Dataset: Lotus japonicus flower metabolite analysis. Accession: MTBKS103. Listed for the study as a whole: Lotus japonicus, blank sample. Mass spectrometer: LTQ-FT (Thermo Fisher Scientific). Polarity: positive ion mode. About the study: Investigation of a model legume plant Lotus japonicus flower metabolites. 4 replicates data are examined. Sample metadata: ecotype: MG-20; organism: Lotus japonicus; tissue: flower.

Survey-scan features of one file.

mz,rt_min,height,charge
217.105,45.66,1.1e5,-
239.147,45.66,7.3e4,-
285.210,45.66,2.4e4,-
328.233,45.66,4.3e4,-
224.184,45.69,1.1e5,-
207.157,45.69,1.1e5,-
520.340,45.70,5.2e4,1
266.233,45.70,4.7e4,1
372.260,45.73,4.3e4,-
217.106,45.76,1.3e5,-
349.183,45.76,3.8e4,-
261.131,45.77,1.8e4,-
252.217,45.77,1.4e4,-
285.212,45.79,3.0e4,-
295.267,45.79,2.1e4,-
360.311,45.81,5.5e4,1
332.279,45.81,5.2e4,1
381.261,45.82,4.7e4,-
266.233,45.82,4.7e4,-
337.234,45.84,9.8e4,-
344.230,45.88,7.1e4,-
252.217,45.89,1.4e4,-
404.337,45.90,5.9e4,1
373.262,45.91,1.9e4,-
240.181,45.93,7.5e4,-
376.306,45.93,2.8e4,-
271.188,45.95,5.9e4,-
239.148,45.99,6.3e4,-
266.233,46.00,4.7e4,-
391.284,46.01,1.3e4,-
329.239,46.02,1.8e4,-
305.158,46.07,1.0e5,-
537.303,46.07,2.0e4,-
497.311,46.07,1.4e4,-
271.188,46.09,5.2e4,-
532.348,46.09,4.2e4,1
252.217,46.09,1.6e4,-
295.268,46.12,4.2e4,-
266.233,46.14,4.7e4,1
329.236,46.17,2.5e4,-
240.179,46.20,6.3e4,-
249.206,46.23,5.5e4,-
240.179,46.28,8.8e4,-
249.206,46.28,4.8e4,-
300.199,46.31,8.3e4,-
285.211,46.33,3.8e4,-
261.131,46.33,1.9e4,-
329.236,46.36,1.6e4,-
260.114,46.41,5.6e4,-
272.191,46.42,4.5e4,-
285.209,46.42,2.7e4,-
294.264,46.42,1.1e5,-
271.188,46.44,5.5e4,-
256.176,46.45,8.5e4,-
249.206,46.46,4.6e4,-
261.131,46.46,1.8e4,-
252.218,46.47,5.7e4,-
349.186,46.50,3.2e4,-
520.339,46.52,5.8e4,1
266.232,46.52,4.7e4,-
388.256,46.53,3.3e4,-
271.188,46.53,5.7e4,-
295.267,46.53,1.9e4,-
261.131,46.55,1.4e5,-
328.227,46.56,9.0e4,-
239.148,46.56,6.3e4,-
249.206,46.57,4.7e4,-
240.182,46.60,7.3e4,-
305.157,46.64,9.6e4,-
329.237,46.64,1.6e4,-
294.264,46.65,1.1e5,-
271.188,46.65,6.2e4,-
207.160,46.68,8.0e4,-
260.111,46.69,4.2e4,-
249.206,46.69,5.0e4,-
250.208,46.71,4.7e4,-
416.284,46.71,1.5e4,-
239.148,46.72,5.7e4,-
266.233,46.74,4.2e4,1
252.217,46.74,1.5e4,-
207.159,46.76,9.9e4,-
295.266,46.76,5.2e4,-
284.202,46.79,1.4e5,-
261.131,46.79,1.6e4,-
240.183,46.82,7.6e4,-
252.217,46.82,1.6e4,-
328.229,46.90,1.0e5,-
328.234,46.93,9.8e4,-
372.260,46.93,5.5e4,-
294.264,46.95,9.9e4,-
256.176,46.96,9.9e4,-
936.553,46.97,2.0e4,-
240.180,46.98,5.6e4,-
260.115,46.98,3.7e4,-
239.147,47.00,5.5e4,-
285.211,47.00,2.6e4,-
249.206,47.01,4.7e4,1
252.217,47.04,4.5e4,-
300.202,47.05,1.8e4,-
305.157,47.08,2.4e4,-
